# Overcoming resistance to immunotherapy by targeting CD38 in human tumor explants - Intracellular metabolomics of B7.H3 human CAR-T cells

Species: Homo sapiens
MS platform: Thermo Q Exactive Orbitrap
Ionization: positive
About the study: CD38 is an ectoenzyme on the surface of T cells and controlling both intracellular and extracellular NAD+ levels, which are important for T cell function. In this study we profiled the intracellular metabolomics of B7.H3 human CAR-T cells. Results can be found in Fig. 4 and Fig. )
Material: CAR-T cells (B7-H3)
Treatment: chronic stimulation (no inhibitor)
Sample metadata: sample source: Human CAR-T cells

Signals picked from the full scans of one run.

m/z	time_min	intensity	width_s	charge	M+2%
154.098	7.22	7.5e5	19	-	-
120.061	7.22	6.2e5	13	-	-
120.062	7.22	4.7e5	9	-	-
306.082	7.22	4.5e5	15	-	-
358.198	7.22	3.8e5	10	-	-
128.082	7.22	3.0e5	29	-	-
248.124	7.22	2.8e5	32	-	-
113.071	7.24	2.2e6	22	-	-
183.077	7.24	2.1e6	23	1	-
165.114	7.24	1.3e6	14	-	-
103.039	7.24	1.3e6	14	-	-
182.057	7.24	4.3e5	9	-	-
177.066	7.24	3.9e5	19	-	-
84.045	7.26	1.8e6	15	-	-
146.082	7.26	9.9e5	14	-	-
128.034	7.26	6.7e5	13	-	-
122.079	7.28	1.1e6	16	-	-
85.029	7.28	7.2e5	15	-	-
121.088	7.30	1.6e6	5	-	-
122.080	7.30	1.4e6	7	-	-
116.066	7.30	8.2e5	9	-	-
122.048	7.30	5.8e5	8	-	-
224.040	7.30	5.4e5	15	-	-
122.078	7.30	4.7e5	16	-	-
121.063	7.30	3.1e5	16	-	-
294.133	7.32	3.6e5	17	-	-
158.093	7.34	8.3e5	21	-	-
90.055	7.34	6.8e5	17	-	-
74.072	7.34	3.9e5	13	-	-
103.059	7.34	3.4e5	17	-	-
123.089	7.34	2.9e5	14	-	-
121.088	7.36	2.3e6	9	-	-
163.111	7.36	7.3e5	14	-	-
157.098	7.36	4.4e5	17	-	-
327.159	7.36	3.1e5	15	-	-
241.155	7.38	1.9e6	19	1	-
73.076	7.38	7.1e5	7	-	-
203.139	7.38	6.4e5	9	-	-
333.173	7.38	6.4e5	13	-	-
161.056	7.38	6.0e5	10	-	-
97.076	7.38	3.2e5	31	-	-
122.088	7.42	2.2e6	13	-	-
116.074	7.42	1.2e6	13	-	-
122.094	7.42	4.5e5	9	-	-
122.100	7.42	4.1e5	9	-	-
116.039	7.42	3.2e5	6	-	-
122.098	7.42	2.8e5	14	-	-
378.154	7.45	1.2e6	9	-	-
160.097	7.45	6.5e5	16	-	-
287.135	7.45	4.7e5	35	-	-
142.134	7.45	4.2e5	64	-	-
193.061	7.45	3.9e5	19	-	-
145.100	7.47	2.1e6	3	-	-
184.061	7.47	1.7e6	20	-	-
384.154	7.47	1.5e6	12	1	-
378.140	7.47	1.0e6	9	1	-
372.141	7.47	8.2e5	9	-	-
381.137	7.47	7.1e5	21	-	-
239.067	7.47	5.7e5	14	-	-
208.076	7.47	3.0e5	15	-	-
278.077	7.49	7.5e5	15	-	-
253.046	7.49	4.2e5	10	-	-
138.067	7.49	3.8e5	37	-	-
168.114	7.49	3.1e5	32	-	-
211.072	7.51	2.5e6	14	1	-
269.074	7.51	7.4e5	12	-	-
203.067	7.51	6.8e5	15	-	-
295.033	7.51	5.0e5	9	-	-
307.040	7.51	3.3e5	15	-	-
786.163	7.51	3.0e5	12	-	-
199.072	7.53	1.4e6	19	-	-
168.069	7.53	8.2e5	68	-	-
122.072	7.53	5.6e5	20	-	-
189.124	7.53	3.8e5	16	-	-
259.100	7.53	3.5e5	14	-	-
327.130	7.53	3.3e5	42	-	-
148.087	7.55	1.1e6	15	-	-
150.103	7.55	7.6e5	15	-	-
113.035	7.55	7.3e5	10	-	-
172.116	7.55	5.8e5	240	-	-
167.106	7.55	4.9e5	15	-	-
448.178	7.55	3.4e5	6	-	-
101.071	7.55	2.8e5	69	-	-
115.039	7.57	2.5e6	21	-	-
367.050	7.57	1.3e6	22	-	-
207.124	7.57	4.3e5	74	-	-
382.135	7.57	3.6e5	19	-	-
191.111	7.57	3.5e5	25	-	-
124.087	7.59	1.8e6	16	-	-
122.082	7.59	1.6e6	10	-	-
255.985	7.59	5.5e5	10	-	-
172.108	7.59	5.5e5	14	-	-
246.061	7.59	5.3e5	16	-	-
236.073	7.59	4.6e5	12	-	-
149.082	7.59	3.3e5	20	-	-
206.090	7.59	3.2e5	14	-	-
256.139	7.59	2.9e5	9	-	-
308.088	7.59	2.8e5	29	-	-
123.044	7.61	1.6e6	14	-	-
123.079	7.61	8.1e5	15	-	-
